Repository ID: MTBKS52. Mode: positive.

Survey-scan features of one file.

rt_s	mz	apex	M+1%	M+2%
832	225.996	1.2e1	-	-
833	158.966	3.7e1	-	-
833	144.977	1.7e1	-	-
833	574.499	1.2e1	-	-
834	108.020	1.2e1	-	-
834	101.005	7.0e0	-	-
835	101.009	1.6e1	-	-
835	492.433	1.1e1	-	-
835	110.527	1.0e1	-	-
836	100.013	1.7e1	-	-
836	140.993	6.2e1	-	-
836	112.518	4.1e1	-	-
836	245.868	1.3e1	-	-
836	155.969	1.1e1	-	-
837	113.967	1.9e1	-	-
837	548.491	1.6e1	-	-
837	282.906	1.5e1	-	-
837	620.675	1.0e1	-	-
838	100.017	1.7e1	-	-
838	341.259	1.2e1	-	-
838	101.508	1.5e1	-	-
838	539.572	9.1e0	-	-
839	531.361	1.6e1	-	-
840	146.985	1.0e1	-	-
840	111.819	5.1e0	-	-
840	165.984	2.7e1	-	-
840	506.479	1.8e1	-	-
841	110.019	5.3e1	-	-
841	634.622	1.6e1	-	-
841	195.987	2.3e1	-	-
842	139.989	6.7e1	-	-
842	126.975	8.1e0	-	-
843	145.955	2.9e1	-	-
843	588.569	1.7e1	-	-
843	466.435	2.0e1	-	-
843	245.911	1.3e1	-	-
843	140.950	1.0e1	-	-
844	154.988	3.4e1	-	-
844	354.948	1.3e1	-	-
844	523.467	1.1e1	-	-
845	138.973	1.2e1	-	-
846	145.982	8.0e0	-	-
846	157.038	6.1e0	-	-
846	195.987	2.4e1	-	-
848	100.510	6.9e1	-	-
848	113.019	5.6e1	-	-
848	143.975	4.9e1	-	-
848	110.020	5.4e1	-	-
848	241.893	3.9e1	-	-
848	165.989	2.2e1	-	-
849	183.968	2.4e1	-	-
849	142.988	2.2e1	-	-
849	478.427	2.2e1	-	-
849	313.906	1.9e1	-	-
849	623.632	9.1e0	-	-
850	146.981	1.7e1	-	-
850	145.955	2.6e1	-	-
850	608.654	1.0e1	-	-
851	628.555	1.0e1	-	-
851	154.968	5.0e1	-	-
851	112.519	4.6e1	-	-
851	508.481	1.6e1	-	-
852	139.989	6.1e1	-	-
852	492.446	2.3e1	-	-
852	663.444	1.8e1	-	-
852	114.013	1.3e1	-	-
852	186.981	8.9e1	-	-
853	144.985	2.5e1	-	-
853	100.010	1.8e1	-	-
853	502.448	1.2e1	-	-
853	581.562	1.7e1	-	-
853	113.968	1.4e1	-	-
854	115.962	1.3e1	-	-
855	141.002	5.7e1	-	-
855	642.619	1.0e1	-	-
855	108.023	8.5e0	-	-
856	112.514	3.8e1	-	-
856	468.454	2.7e1	-	-
856	110.525	9.5e0	-	-
857	531.401	5.2e1	-	-
857	112.522	4.5e1	-	-
857	426.441	7.1e0	-	-
857	711.487	2.9e1	-	-
857	115.969	1.1e1	-	-
858	243.888	3.2e1	-	-
858	142.990	2.9e1	-	-
858	608.603	2.5e1	-	-
858	100.012	2.0e1	-	-
858	575.411	2.3e1	-	-
859	111.523	8.0e1	-	-
859	143.961	7.5e1	-	-
859	178.993	1.1e1	-	-
860	478.441	2.8e1	-	-
860	498.481	1.8e1	-	-
861	101.071	3.9e1	-	-
861	508.480	2.7e1	-	-
861	400.290	1.6e1	-	-
861	551.547	9.6e0	-	-
862	355.290	2.9e1	-	-
862	113.018	4.6e1	-	-
